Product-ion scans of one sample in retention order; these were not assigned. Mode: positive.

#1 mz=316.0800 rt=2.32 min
strong (>30%): 211.155 239.179 253.244 271.177
medium (5-30%): 154.163 156.206 168.165 183.141 195.140 207.175 213.195 225.222 255.241 258.191

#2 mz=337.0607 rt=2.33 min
strong (>30%): 203.115 204.020 217.099 247.140 279.112
medium (5-30%): 132.051 138.111 146.159 175.082 221.094 233.117 275.157 291.091 293.134

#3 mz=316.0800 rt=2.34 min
strong (>30%): 211.194 239.197 253.268 271.206
medium (5-30%): 154.156 156.189 183.142 195.181 207.191 213.210 225.207 240.187 255.263 258.208

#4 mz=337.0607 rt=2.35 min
strong (>30%): 203.122 204.051 217.110 247.112 279.161
medium (5-30%): 132.060 138.127 175.107 221.099 233.095 275.145 291.128 293.169
weak (<5%): 146.092

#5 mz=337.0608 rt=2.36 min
strong (>30%): 203.131 204.049 217.099 247.123 279.145
medium (5-30%): 132.090 138.103 175.105 221.104 233.118 275.167 291.162 293.145
weak (<5%): 146.066

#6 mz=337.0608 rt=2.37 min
strong (>30%): 203.103 204.046 217.094 247.139 279.134
medium (5-30%): 132.065 138.152 175.078 221.116 233.109 275.140 291.112 293.133
weak (<5%): 178.039

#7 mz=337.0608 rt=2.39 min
strong (>30%): 203.065 204.003 217.053 247.099 279.128
medium (5-30%): 132.043 138.067 175.057 221.080 233.108 275.102 291.097 293.134
weak (<5%): 178.038

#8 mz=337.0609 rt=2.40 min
strong (>30%): 203.126 204.052 217.098 247.150 279.162
medium (5-30%): 132.079 138.113 175.080 221.102 233.109 275.114 291.111 293.171
weak (<5%): 146.063

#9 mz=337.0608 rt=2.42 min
strong (>30%): 203.112 204.035 217.103 247.111 279.154
medium (5-30%): 132.046 138.075 175.087 221.093 233.095 275.161 291.086 293.145
weak (<5%): 177.980

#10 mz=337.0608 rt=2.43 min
strong (>30%): 203.100 204.035 217.068 247.109 279.118
medium (5-30%): 132.039 138.102 175.093 221.127 233.083 275.122 291.097 293.162
weak (<5%): 178.040

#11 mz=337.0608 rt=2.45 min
strong (>30%): 203.130 204.052 217.137 247.144 279.176
medium (5-30%): 132.073 138.133 175.125 221.127 233.148 275.178 291.163 293.192
weak (<5%): 146.117

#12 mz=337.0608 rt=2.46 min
strong (>30%): 203.105 204.024 217.059 247.098 279.112
medium (5-30%): 132.058 138.096 175.056 221.072 233.077 275.155 291.094 293.138
weak (<5%): 146.054

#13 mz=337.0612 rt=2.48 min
strong (>30%): 203.108 204.039 217.108 247.101 279.139
medium (5-30%): 132.045 138.099 175.090 221.104 233.102 275.215 291.090 293.165
weak (<5%): 247.727

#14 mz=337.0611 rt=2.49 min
strong (>30%): 203.119 204.052 217.100 247.125 279.163
medium (5-30%): 132.064 138.133 175.095 221.130 233.125 275.157 291.133 293.177
weak (<5%): 146.095

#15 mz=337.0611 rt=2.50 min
strong (>30%): 203.084 204.009 217.052 247.101 279.116
medium (5-30%): 132.072 138.064 175.077 221.079 233.078 275.080 291.081 293.130
weak (<5%): 178.038

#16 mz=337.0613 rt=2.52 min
strong (>30%): 203.150 204.081 217.123 247.154 279.168
medium (5-30%): 132.110 138.151 175.126 221.130 233.136 275.198 291.189 293.170
weak (<5%): 178.084

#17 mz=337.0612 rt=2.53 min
strong (>30%): 203.141 204.076 217.133 247.177 279.169
medium (5-30%): 132.104 138.144 175.155 221.146 233.145 275.160 291.155 293.192
weak (<5%): 146.088

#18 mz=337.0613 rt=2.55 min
strong (>30%): 203.101 204.034 217.091 247.122 279.152
medium (5-30%): 132.070 138.103 175.080 221.099 233.086 275.139 291.104 293.128
weak (<5%): 146.078

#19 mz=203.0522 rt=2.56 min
strong (>30%): 116.139 143.008 185.085
medium (5-30%): 118.095 129.105 133.170 150.078 157.099 158.159 159.102 160.107 161.107 172.129 175.133

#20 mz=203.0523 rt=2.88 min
strong (>30%): 116.082 157.098 159.066 175.054 185.055
medium (5-30%): 118.031 143.135 147.185 150.151 158.119 160.082 161.116 171.054 172.083

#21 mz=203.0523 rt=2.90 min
strong (>30%): 133.143 143.084 157.123 159.101 161.141 175.065 185.062
medium (5-30%): 100.111 116.139 129.132 158.143 160.187 171.086 172.143

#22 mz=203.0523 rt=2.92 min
strong (>30%): 157.117 159.142 175.127 185.057
medium (5-30%): 118.056 131.147 143.141 147.146 150.133 160.145 161.086 171.109 172.108 186.077

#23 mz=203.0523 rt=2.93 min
strong (>30%): 158.991 175.110 185.168
medium (5-30%): 116.108 118.099 131.068 143.062 150.052 157.009 158.084 160.097 161.155 171.083 172.174

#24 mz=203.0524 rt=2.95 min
strong (>30%): 143.160 156.992 159.005 175.073 185.064
medium (5-30%): 118.064 131.041 133.118 150.070 158.069 160.116 161.080 171.127 173.022

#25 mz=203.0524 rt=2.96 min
strong (>30%): 157.052 159.075 175.087 185.002
medium (5-30%): 116.086 118.123 129.143 143.069 147.171 150.175 158.171 160.070 161.179 172.180

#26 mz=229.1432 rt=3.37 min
strong (>30%): 129.101 147.090 211.145
medium (5-30%): 111.111 142.113 193.119
weak (<5%): 88.079 101.118 124.131 141.118 170.071 183.163 185.129 201.052

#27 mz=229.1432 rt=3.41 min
strong (>30%): 129.100 147.052 211.142
medium (5-30%): 111.120 142.093 193.092
weak (<5%): 70.104 88.123 124.120 170.112 183.115 185.026 197.019 201.045

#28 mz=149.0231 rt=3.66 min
strong (>30%): 121.056 131.070
medium (5-30%): 107.117 117.058
weak (<5%): 81.094 106.077 119.066 120.032 121.913 130.097 132.120 133.023 139.030

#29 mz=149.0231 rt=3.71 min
strong (>30%): 121.009 131.034
medium (5-30%): 93.095 107.089 117.030
weak (<5%): 62.971 81.104 103.064 104.993 106.097 118.993 120.060 130.063 132.112

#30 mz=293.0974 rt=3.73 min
strong (>30%): 132.115 247.119
weak (<5%): 114.120 134.098 149.096 202.916 249.060 261.229 275.199

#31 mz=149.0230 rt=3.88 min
strong (>30%): 121.006 131.039
medium (5-30%): 93.049 105.037 107.100 117.017
weak (<5%): 62.960 102.111 103.118 119.050 122.093 130.070 132.113 133.137

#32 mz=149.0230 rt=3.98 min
strong (>30%): 121.057 131.102
medium (5-30%): 93.116 105.016 117.014
weak (<5%): 63.050 81.118 103.122 106.043 119.129 122.024 130.125 132.077 133.130

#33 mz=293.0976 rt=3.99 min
strong (>30%): 247.169
medium (5-30%): 134.167 249.095 275.187
weak (<5%): 149.193 203.186 233.127 251.270 257.232 261.242 265.215

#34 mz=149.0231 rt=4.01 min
strong (>30%): 121.046 131.075
medium (5-30%): 105.114 107.127 117.069
weak (<5%): 62.992 103.116 113.147 119.126 120.125 132.112 133.160

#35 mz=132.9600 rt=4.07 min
strong (>30%): 86.118 87.091
medium (5-30%): 88.958 115.040
weak (<5%): 73.050 87.958 90.092 91.125 101.048 105.050

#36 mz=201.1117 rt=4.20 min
strong (>30%): 129.067 183.096
medium (5-30%): 111.093 147.055 169.005
weak (<5%): 101.106 145.116 153.100 154.996 157.018 159.128 165.133 173.123 184.050

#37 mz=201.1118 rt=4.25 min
strong (>30%): 129.121 183.135
medium (5-30%): 111.124 147.078
weak (<5%): 101.089 145.127 153.164 155.133 157.026 159.093 165.143 169.049 173.127 184.087

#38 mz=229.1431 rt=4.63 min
strong (>30%): 129.104 147.089 211.148
medium (5-30%): 111.098 142.112 193.111
weak (<5%): 83.104 88.111 101.122 141.136 184.970 187.156 197.115 201.133

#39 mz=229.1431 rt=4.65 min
strong (>30%): 129.102 147.124 211.140
medium (5-30%): 111.098 142.114 193.120
weak (<5%): 71.103 169.077 183.065 185.056 187.160 197.083 201.108 211.878

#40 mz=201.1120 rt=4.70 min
strong (>30%): 111.099 129.061 183.078
medium (5-30%): 147.051
weak (<5%): 88.111 141.124 145.099 153.163 155.149 157.006 159.121 165.097 169.053 172.976

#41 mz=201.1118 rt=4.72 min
strong (>30%): 129.068 183.090
medium (5-30%): 111.086 147.087
weak (<5%): 88.109 101.084 145.143 155.018 157.006 159.058 165.214 169.035 173.084 183.819

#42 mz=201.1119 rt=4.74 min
strong (>30%): 129.075 183.103
medium (5-30%): 111.095 147.077
weak (<5%): 88.105 101.101 145.133 153.113 155.092 157.011 159.092 165.079 169.008 173.099

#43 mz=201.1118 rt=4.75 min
strong (>30%): 129.058 183.082
medium (5-30%): 111.107 147.082
weak (<5%): 101.110 145.105 153.107 155.114 157.000 159.046 165.102 169.031 173.076 184.067

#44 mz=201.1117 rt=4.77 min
strong (>30%): 129.074 183.058
medium (5-30%): 111.065 147.048 169.033
weak (<5%): 88.077 101.082 145.075 153.079 155.030 156.968 159.141 165.078 173.131

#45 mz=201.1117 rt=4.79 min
strong (>30%): 129.059 183.091
medium (5-30%): 111.074 147.079 168.998
weak (<5%): 101.111 102.133 145.081 153.083 155.061 157.078 159.093 165.213 173.082

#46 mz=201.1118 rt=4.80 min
strong (>30%): 129.090 183.071
medium (5-30%): 111.086 147.071 169.034
weak (<5%): 88.122 101.132 153.170 155.036 157.026 159.049 165.112 173.103 183.840

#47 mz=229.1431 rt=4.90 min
strong (>30%): 129.100 147.067 211.127
medium (5-30%): 142.129 193.114
weak (<5%): 71.069 88.122 111.098 141.109 183.021 185.054 187.067 197.057 201.115

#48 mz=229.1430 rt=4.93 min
strong (>30%): 129.102 147.116 211.151
medium (5-30%): 142.141 193.134
weak (<5%): 71.105 88.125 117.146 141.111 183.018 185.116 187.171 197.096 201.119

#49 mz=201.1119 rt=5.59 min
strong (>30%): 129.044 183.116
medium (5-30%): 111.083 147.091 169.021
weak (<5%): 88.119 101.094 145.186 153.044 154.994 157.012 159.084 165.182 173.112

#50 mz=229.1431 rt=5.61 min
strong (>30%): 129.100 147.103 211.165
medium (5-30%): 111.100 193.153
weak (<5%): 141.146 142.138 169.140 173.187 183.153 184.853 187.132 197.044 201.142

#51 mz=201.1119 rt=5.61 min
strong (>30%): 129.067 183.058
medium (5-30%): 111.074 147.077 157.008 168.997
weak (<5%): 88.098 102.132 153.186 155.001 159.057 165.026 173.176 183.890

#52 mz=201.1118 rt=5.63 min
strong (>30%): 111.083 129.069 183.080
medium (5-30%): 147.050 168.986
weak (<5%): 88.102 145.072 153.096 155.037 156.974 159.104 165.109 173.052 183.888

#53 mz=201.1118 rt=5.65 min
strong (>30%): 129.108 183.089
medium (5-30%): 111.123 147.045 157.028 169.036
weak (<5%): 88.118 101.109 145.132 153.195 155.043 159.144 165.121 173.147

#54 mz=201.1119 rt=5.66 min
strong (>30%): 111.077 129.056 183.090
medium (5-30%): 147.100 169.016
weak (<5%): 88.110 145.086 153.116 155.064 156.994 159.180 165.196 173.137

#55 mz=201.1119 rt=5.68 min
strong (>30%): 129.083 183.088
medium (5-30%): 111.087 147.092 156.980 169.082
weak (<5%): 101.107 145.188 153.090 155.080 159.079 165.088 173.085 183.892

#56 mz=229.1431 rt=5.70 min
strong (>30%): 129.104 147.078 211.159
medium (5-30%): 111.103 193.133
weak (<5%): 101.120 102.134 141.118 142.135 183.041 185.042 187.176 197.137 201.117

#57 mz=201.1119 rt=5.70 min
strong (>30%): 129.074 183.123
medium (5-30%): 111.082 147.073 157.031 169.030
weak (<5%): 88.124 101.120 141.100 145.176 155.042 159.097 165.098 173.079

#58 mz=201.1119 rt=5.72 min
strong (>30%): 129.082 183.109
medium (5-30%): 111.098 147.027 169.021
weak (<5%): 88.125 101.097 153.145 155.041 156.990 159.091 165.093 173.071 184.026

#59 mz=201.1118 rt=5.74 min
strong (>30%): 129.037 183.058
medium (5-30%): 111.075 147.034 169.009
weak (<5%): 101.110 145.152 153.084 155.019 157.021 158.061 159.177 165.102 173.050

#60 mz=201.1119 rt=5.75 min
strong (>30%): 129.076 183.092
medium (5-30%): 101.123 111.087 147.069 156.994 169.001
weak (<5%): 88.114 145.193 153.115 155.000 159.158 165.152 173.080

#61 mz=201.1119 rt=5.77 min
strong (>30%): 129.074 183.106
medium (5-30%): 111.110 147.137 156.994 168.999
weak (<5%): 101.116 153.170 155.029 156.088 159.120 165.121 173.151 184.004

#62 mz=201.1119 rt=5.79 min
strong (>30%): 129.037 183.112
medium (5-30%): 111.073 147.071 156.991 169.015
weak (<5%): 88.095 145.102 153.057 155.004 156.099 159.091 165.085 173.039

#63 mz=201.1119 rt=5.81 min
strong (>30%): 129.084 183.102
medium (5-30%): 111.103 147.178 169.086
weak (<5%): 145.080 153.096 155.043 157.013 159.134 165.093 173.086

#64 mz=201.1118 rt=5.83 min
strong (>30%): 129.075 183.068
medium (5-30%): 111.081 147.075 156.979 169.001
weak (<5%): 88.106 101.096 145.173 153.097 154.967 159.128 165.083 173.066

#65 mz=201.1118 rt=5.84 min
strong (>30%): 129.045 183.075
medium (5-30%): 111.077 147.065 157.041 169.077
weak (<5%): 88.099 101.100 153.058 155.010 159.130 165.094 173.057 183.951

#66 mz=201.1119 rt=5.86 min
strong (>30%): 129.072 183.115
medium (5-30%): 111.106 147.106 157.004 169.034
weak (<5%): 101.134 119.123 153.170 155.043 159.102 165.134 173.040

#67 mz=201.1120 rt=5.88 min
strong (>30%): 129.091 183.126
medium (5-30%): 111.090 147.077 157.005 169.047
weak (<5%): 88.106 101.115 145.180 153.099 155.043 159.185 173.061 184.072

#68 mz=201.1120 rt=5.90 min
strong (>30%): 129.054 183.125
medium (5-30%): 111.112 147.094 157.005 169.041
weak (<5%): 101.098 145.120 153.190 155.056 159.167 165.118 173.096

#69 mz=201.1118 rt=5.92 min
strong (>30%): 129.075 183.094
medium (5-30%): 111.090 147.073 156.998 169.001
weak (<5%): 88.122 145.158 153.116 155.012 157.968 159.175 165.067 173.066

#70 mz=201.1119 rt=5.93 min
strong (>30%): 129.091 183.100
medium (5-30%): 111.097 147.154 157.011 169.043
weak (<5%): 101.096 141.118 145.150 153.106 155.080 159.192 165.142 173.093

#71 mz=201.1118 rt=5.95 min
strong (>30%): 129.110 183.143
medium (5-30%): 111.102 147.090 169.052
weak (<5%): 137.152 153.141 155.006 157.015 173.074

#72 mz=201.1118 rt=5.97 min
strong (>30%): 129.078 183.070
medium (5-30%): 111.094 147.066 169.035
weak (<5%): 88.104 101.099 141.135 153.063 155.016 157.015 159.070 165.143 173.043

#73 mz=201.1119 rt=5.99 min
strong (>30%): 129.088 183.105
medium (5-30%): 111.088 147.077 157.034 169.016
weak (<5%): 101.106 127.162 145.104 153.112 155.061 159.152 165.138 173.133

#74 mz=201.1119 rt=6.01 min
strong (>30%): 129.072 183.103
medium (5-30%): 111.063 147.062 156.939 168.995
weak (<5%): 88.106 101.093 145.094 153.078 155.086 159.147 165.115 173.041

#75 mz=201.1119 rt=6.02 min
strong (>30%): 129.068 183.092
medium (5-30%): 111.093 147.065 157.008 169.037
weak (<5%): 101.096 145.052 153.081 154.966 159.118 165.122 173.062 183.967

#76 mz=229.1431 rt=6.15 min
strong (>30%): 129.101 147.122 211.187
medium (5-30%): 111.107 193.159
weak (<5%): 102.131 141.147 142.099 173.162 183.057 185.056 187.135 197.107 201.112

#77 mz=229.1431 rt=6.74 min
strong (>30%): 129.102 147.103 211.151
medium (5-30%): 111.097 193.096
weak (<5%): 88.117 141.125 173.159 183.118 185.100 187.175 197.086 201.123 211.990

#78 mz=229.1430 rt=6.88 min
strong (>30%): 129.101 147.096 211.125
medium (5-30%): 111.110 193.111
weak (<5%): 141.141 169.082 173.181 183.055 185.014 187.128 197.142 201.121 211.986

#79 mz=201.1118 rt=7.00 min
strong (>30%): 111.113 129.102 183.138
medium (5-30%): 147.067 157.010 169.051
weak (<5%): 101.128 137.182 145.118 153.157 155.019 159.189 165.134 173.118

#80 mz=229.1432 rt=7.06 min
strong (>30%): 129.101 147.072 211.147
medium (5-30%): 111.100 193.089
weak (<5%): 141.130 183.081 185.087 187.198 197.136 201.058 211.934

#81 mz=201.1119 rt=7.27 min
strong (>30%): 129.051 183.067
medium (5-30%): 111.078 147.070 156.995 169.034
weak (<5%): 88.113 101.105 153.114 154.982 159.176 165.118 173.056 183.994

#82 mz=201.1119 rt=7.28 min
strong (>30%): 129.067 183.101
medium (5-30%): 111.081 147.053 169.034
weak (<5%): 88.115 101.134 145.091 153.108 155.004 157.008 159.053 165.089 173.076

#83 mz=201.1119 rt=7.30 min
strong (>30%): 129.117 183.181
medium (5-30%): 111.140 147.140 157.069 169.055
weak (<5%): 145.136 153.138 155.035 158.129 159.167 165.135 173.160

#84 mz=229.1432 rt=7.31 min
strong (>30%): 129.100 147.063 211.126
medium (5-30%): 111.069 193.109
weak (<5%): 71.103 88.105 101.100 141.106 183.004 185.164 187.085 196.979 201.055

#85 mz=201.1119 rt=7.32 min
strong (>30%): 129.083 183.094
medium (5-30%): 111.105 147.081 157.063 169.033
weak (<5%): 88.121 101.105 145.109 153.056 155.082 159.187 165.084 173.068

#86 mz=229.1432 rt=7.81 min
strong (>30%): 129.102 147.105 211.139
medium (5-30%): 141.157 193.107
weak (<5%): 183.140 185.062 187.212 197.082 199.183 201.154

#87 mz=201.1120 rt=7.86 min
strong (>30%): 129.066 183.103
medium (5-30%): 111.067 147.074 156.982 168.984
weak (<5%): 88.084 101.079 141.155 153.130 155.008 159.154 165.186 173.056

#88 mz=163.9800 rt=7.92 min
strong (>30%): 131.931 133.953
medium (5-30%): 117.963 136.058
weak (<5%): 104.100 113.976 118.973 120.123 121.078 131.029 133.030 135.036 145.061 146.028

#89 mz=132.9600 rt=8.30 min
strong (>30%): 88.956
medium (5-30%): 86.099 87.040 101.018 105.053
weak (<5%): 88.009 90.049 91.063 97.031 103.113 115.020 119.023

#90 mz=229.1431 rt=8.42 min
strong (>30%): 129.102 147.095 211.148
medium (5-30%): 111.149 193.114
weak (<5%): 141.137 183.132 185.076 186.146 187.109 197.021 199.064 201.108 212.003

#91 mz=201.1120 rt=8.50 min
strong (>30%): 129.094 183.098
medium (5-30%): 111.109 147.077 155.042 156.965 169.038 171.001
weak (<5%): 88.086 101.098 153.096 159.078 165.098 173.108

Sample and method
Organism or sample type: Homo sapiens
Instrument: LTQ Orbitrap Velos (Thermo Scientific)
Material: maternal plasma
Data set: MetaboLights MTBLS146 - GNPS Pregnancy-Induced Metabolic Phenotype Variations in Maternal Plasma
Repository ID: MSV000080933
